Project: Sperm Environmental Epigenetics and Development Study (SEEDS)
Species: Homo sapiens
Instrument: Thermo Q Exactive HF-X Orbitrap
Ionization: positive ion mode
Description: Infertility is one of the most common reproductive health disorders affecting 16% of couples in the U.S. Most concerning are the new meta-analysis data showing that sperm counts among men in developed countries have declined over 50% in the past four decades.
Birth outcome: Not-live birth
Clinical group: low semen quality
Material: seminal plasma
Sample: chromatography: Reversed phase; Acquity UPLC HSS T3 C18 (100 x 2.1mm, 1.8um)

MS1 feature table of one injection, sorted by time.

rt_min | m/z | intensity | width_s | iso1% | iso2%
16.38 | 325.2711 | 2.2e6 | 5 | - | -
16.38 | 247.2421 | 1.4e6 | 6 | - | -
16.38 | 164.9883 | 4.3e5 | 14 | - | -
16.38 | 283.2631 | 4.1e5 | 11 | - | -
16.38 | 337.3076 | 4.1e5 | 13 | - | -
16.38 | 168.0080 | 4.0e5 | 25 | - | -
16.38 | 139.0762 | 3.5e5 | 13 | - | -
16.38 | 135.1170 | 3.4e5 | 11 | - | -
16.41 | 550.6291 | 5.4e6 | 6 | - | -
16.41 | 473.2158 | 6.9e5 | 8 | - | -
16.41 | 150.1126 | 4.1e5 | 25 | - | -
16.41 | 167.1045 | 3.6e5 | 25 | - | -
16.44 | 88.9684 | 3.7e5 | 25 | - | -
16.44 | 87.0755 | 3.4e5 | 11 | - | -
16.44 | 139.1231 | 3.4e5 | 16 | - | -
16.46 | 167.9881 | 3.1e6 | 10 | - | -
16.46 | 323.2555 | 3.6e5 | 17 | - | -
16.49 | 121.9873 | 1.3e7 | 24 | - | -
16.49 | 153.0057 | 9.7e6 | 28 | - | -
16.49 | 122.9851 | 2.8e6 | 21 | - | -
16.49 | 337.2712 | 1.7e6 | 6 | - | -
16.49 | 150.9690 | 6.1e5 | 49 | - | -
16.49 | 83.0216 | 5.9e5 | 25 | - | -
16.49 | 106.9638 | 4.3e5 | 25 | - | -
16.49 | 154.9648 | 4.1e5 | 25 | - | -
16.49 | 192.9753 | 3.3e5 | 17 | - | -
16.52 | 166.9809 | 7.2e5 | 31 | - | -
16.54 | 158.9642 | 3.1e6 | 28 | - | -
16.54 | 617.5122 | 1.3e6 | 13 | 41 | -
16.54 | 307.2627 | 1.2e6 | 6 | - | -
16.54 | 385.2349 | 7.0e5 | 11 | - | -
16.54 | 187.0578 | 4.1e5 | 16 | - | -
16.54 | 129.1024 | 3.4e5 | 190 | - | -
16.54 | 183.0270 | 3.3e5 | 22 | - | -
16.57 | 228.1959 | 7.1e6 | 13 | - | -
16.57 | 250.1777 | 4.2e6 | 9 | - | -
16.57 | 101.0033 | 4.1e5 | 25 | - | -
16.57 | 141.0313 | 3.8e5 | 24 | - | -
16.57 | 227.0890 | 3.7e5 | 24 | - | -
16.57 | 352.9841 | 3.3e5 | 11 | - | -
16.59 | 451.2117 | 7.9e5 | 9 | - | -
16.59 | 245.0785 | 4.5e5 | 24 | - | -
16.59 | 251.1253 | 4.4e5 | 17 | - | -
16.59 | 179.0680 | 4.3e5 | 25 | - | -
16.59 | 291.1566 | 4.2e5 | 14 | - | -
16.59 | 757.3697 | 3.7e5 | 14 | - | -
16.62 | 157.0837 | 1.3e7 | 29 | - | -
16.62 | 157.9879 | 3.6e5 | 25 | - | -
16.62 | 113.0710 | 3.5e5 | 25 | - | -
16.67 | 95.3226 | 1.7e7 | 9 | - | -
16.67 | 386.2748 | 5.2e6 | 9 | 59 | -
16.67 | 449.2118 | 7.4e5 | 9 | - | -
16.67 | 241.0683 | 4.6e5 | 25 | - | -
16.67 | 356.2068 | 4.0e5 | 60 | - | -
16.70 | 387.2751 | 1.8e7 | 9 | 41 | -
16.70 | 299.2943 | 1.5e7 | 7 | - | -
16.70 | 461.2408 | 1.2e7 | 11 | - | -
16.70 | 369.2999 | 1.1e7 | 7 | - | -
16.70 | 95.0856 | 7.3e6 | 6 | - | -
16.70 | 95.5734 | 6.9e6 | 7 | - | -
16.70 | 365.3237 | 6.7e6 | 7 | - | -
16.70 | 459.2403 | 6.5e6 | 7 | 19 | -
16.70 | 462.2377 | 6.3e6 | 7 | - | -
16.70 | 388.2729 | 5.9e6 | 9 | - | -
16.70 | 109.1013 | 5.5e6 | 6 | - | -
16.70 | 435.3060 | 5.0e6 | 9 | - | -
16.70 | 463.2352 | 4.9e6 | 11 | 19 | -
16.70 | 85.3246 | 2.9e6 | 9 | - | -
16.70 | 81.0700 | 2.4e6 | 6 | - | -
16.70 | 123.1169 | 2.2e6 | 6 | - | -
16.70 | 156.0997 | 2.0e6 | 6 | - | -
16.70 | 137.1326 | 1.7e6 | 7 | - | -
16.70 | 439.2563 | 1.7e6 | 9 | - | -
16.70 | 517.2422 | 1.6e6 | 4 | - | -
16.70 | 443.2681 | 9.5e5 | 9 | - | -
16.70 | 111.1169 | 8.4e5 | 9 | - | -
16.70 | 393.2095 | 6.3e5 | 58 | - | -
16.70 | 85.0648 | 5.9e5 | 168 | - | -
16.70 | 327.0080 | 5.7e5 | 36 | - | -
16.70 | 329.0052 | 4.6e5 | 11 | - | -
16.70 | 118.0687 | 4.0e5 | 15 | - | -
16.72 | 350.9875 | 8.9e5 | 23 | - | -
16.72 | 155.1061 | 3.5e5 | 36 | - | -
16.83 | 123.9931 | 7.5e6 | 14 | - | -
16.83 | 166.9808 | 8.8e5 | 19 | - | -
16.85 | 813.6854 | 4.2e5 | 8 | - | -
16.85 | 163.0755 | 3.4e5 | 37 | - | -
16.88 | 337.2712 | 3.0e6 | 5 | - | -
16.88 | 127.0750 | 3.9e5 | 22 | - | -
16.93 | 151.0054 | 1.8e7 | 20 | - | -
16.93 | 153.0058 | 1.4e7 | 17 | - | -
16.93 | 220.0141 | 6.7e5 | 138 | - | -
16.93 | 180.0284 | 4.1e5 | 17 | - | -
16.93 | 313.9566 | 4.0e5 | 34 | - | -
16.93 | 313.1433 | 3.7e5 | 14 | - | -
16.96 | 157.0837 | 1.7e7 | 14 | - | -
16.96 | 83.0216 | 6.4e5 | 41 | - | -
16.96 | 166.9987 | 4.5e5 | 14 | - | -
16.96 | 91.0948 | 4.0e5 | 25 | - | -
16.96 | 119.9802 | 3.5e5 | 13 | - | -
16.98 | 173.0289 | 1.7e7 | 20 | - | -
16.98 | 313.1620 | 9.1e5 | 68 | - | -
16.98 | 217.0684 | 4.4e5 | 19 | - | -
16.98 | 142.0864 | 3.5e5 | 17 | - | -
17.01 | 427.2819 | 1.8e6 | 9 | - | -
17.01 | 162.9071 | 5.4e5 | 38 | - | -
17.01 | 186.9820 | 4.8e5 | 52 | - | -
17.01 | 251.1253 | 4.8e5 | 27 | - | -
17.01 | 289.1773 | 3.6e5 | 17 | - | -
17.01 | 321.2765 | 3.5e5 | 14 | - | -
17.03 | 667.5280 | 1.2e6 | 8 | - | -
17.03 | 229.1046 | 5.3e5 | 74 | - | -
17.03 | 159.0630 | 5.1e5 | 32 | - | -
17.03 | 197.9827 | 4.9e5 | 17 | - | -
17.03 | 221.0117 | 4.4e5 | 53 | - | -
17.03 | 321.2036 | 4.3e5 | 35 | - | -
17.03 | 300.2168 | 4.3e5 | 24 | - | -
17.03 | 192.9753 | 4.1e5 | 47 | - | -
17.06 | 128.1071 | 4.9e5 | 41 | - | -
17.06 | 141.0911 | 4.7e5 | 53 | - | -
17.06 | 164.9886 | 4.0e5 | 30 | - | -
17.06 | 186.1183 | 3.9e5 | 24 | - | -
17.06 | 135.9621 | 3.8e5 | 17 | - | -
17.09 | 150.9699 | 8.3e5 | 22 | - | -
17.09 | 302.1443 | 4.9e5 | 58 | - | -
17.09 | 229.0683 | 4.7e5 | 25 | - | -
17.09 | 352.9839 | 4.6e5 | 30 | - | -
17.09 | 125.0962 | 4.3e5 | 41 | - | -
17.09 | 245.0785 | 4.1e5 | 25 | - | -
17.09 | 138.0915 | 3.9e5 | 37 | - | -
17.09 | 124.0952 | 3.9e5 | 44 | - | -
17.09 | 158.0966 | 3.8e5 | 28 | - | -
17.09 | 141.0026 | 3.7e5 | 22 | - | -
17.11 | 245.0996 | 4.5e5 | 30 | - | -
17.11 | 97.0761 | 3.6e5 | 27 | - | -
17.17 | 168.9859 | 4.3e6 | 17 | - | -
17.17 | 439.2820 | 5.3e5 | 6 | - | -
17.19 | 801.6854 | 6.4e5 | 11 | - | -
17.19 | 291.1566 | 4.2e5 | 17 | - | -
17.19 | 156.0015 | 3.8e5 | 29 | - | -
17.19 | 155.1068 | 3.3e5 | 8 | - | -
17.22 | 150.9699 | 7.4e5 | 13 | - | -
17.22 | 441.3133 | 5.7e5 | 10 | - | -
17.25 | 419.3156 | 1.3e7 | 10 | 27 | -
17.25 | 859.6071 | 2.7e6 | 10 | 59 | -
17.25 | 521.2411 | 1.1e6 | 11 | - | -
17.25 | 522.2380 | 1.0e6 | 8 | - | -
17.25 | 553.2675 | 7.9e5 | 8 | - | -
17.25 | 464.3737 | 7.5e5 | 11 | - | -
17.25 | 110.3237 | 6.4e5 | 6 | - | -
17.27 | 110.3224 | 1.0e6 | 10 | - | -
17.27 | 457.2712 | 9.0e5 | 10 | - | -
17.27 | 519.2409 | 6.3e5 | 10 | - | -
17.27 | 121.0286 | 5.7e5 | 8 | - | -
17.27 | 252.9308 | 4.6e5 | 78 | - | -
17.30 | 149.0235 | 7.6e6 | 13 | 9 | -
17.30 | 163.0390 | 4.2e6 | 13 | - | -
17.30 | 181.0496 | 3.9e6 | 13 | - | -
17.30 | 219.1744 | 9.6e5 | 30 | - | -
17.30 | 203.0527 | 5.3e5 | 95 | - | -
17.30 | 193.1201 | 5.1e5 | 30 | - | -
17.30 | 299.9774 | 4.6e5 | 16 | - | -
17.30 | 239.9051 | 4.3e5 | 16 | - | -
17.33 | 168.9769 | 6.4e5 | 41 | - | -
17.33 | 227.0890 | 4.5e5 | 38 | - | -
17.33 | 245.0117 | 3.9e5 | 13 | - | -
17.33 | 356.2066 | 3.9e5 | 10 | - | -
17.33 | 127.0746 | 3.9e5 | 19 | - | -
17.33 | 186.0155 | 3.8e5 | 22 | - | -
17.35 | 455.3132 | 7.6e6 | 10 | 31 | -
17.35 | 166.9808 | 1.8e6 | 30 | - | -
17.35 | 433.3313 | 8.1e5 | 6 | - | -
17.35 | 102.9325 | 5.0e5 | 29 | - | -
17.38 | 99.0418 | 5.2e5 | 71 | - | -
17.38 | 79.0213 | 4.7e5 | 77 | - | -
17.41 | 104.1071 | 1.8e7 | 57 | - | -
17.41 | 569.4545 | 2.1e6 | 8 | - | -
17.41 | 825.6955 | 7.8e5 | 33 | 60 | -
17.43 | 91.0948 | 4.2e5 | 19 | - | -
17.46 | 834.6805 | 1.6e6 | 6 | 52 | -
17.46 | 150.9699 | 8.7e5 | 11 | - | -
17.49 | 269.2262 | 1.4e6 | 11 | - | -
17.49 | 524.4594 | 6.6e5 | 10 | - | -
17.51 | 166.9809 | 1.7e6 | 32 | - | -
17.51 | 357.1470 | 7.7e5 | 27 | - | -
17.54 | 123.9930 | 1.2e7 | 40 | - | -
17.54 | 644.5957 | 6.4e6 | 8 | 41 | -
17.54 | 604.6032 | 1.5e6 | 6 | - | -
17.54 | 227.0889 | 5.1e5 | 8 | - | -
17.54 | 131.9955 | 5.0e5 | 26 | - | -
17.54 | 799.6797 | 4.5e5 | 22 | - | -
17.54 | 88.9685 | 4.2e5 | 49 | - | -
17.57 | 187.0579 | 6.1e5 | 97 | - | -
17.57 | 216.9228 | 5.6e5 | 35 | - | -
17.57 | 115.0367 | 5.3e5 | 97 | - | -
17.57 | 141.0911 | 5.1e5 | 41 | - | -
17.57 | 203.9440 | 4.6e5 | 43 | - | -
17.57 | 83.0216 | 4.1e5 | 14 | - | -
17.59 | 108.0809 | 1.7e7 | 60 | - | -
17.59 | 150.9699 | 1.0e6 | 8 | - | -
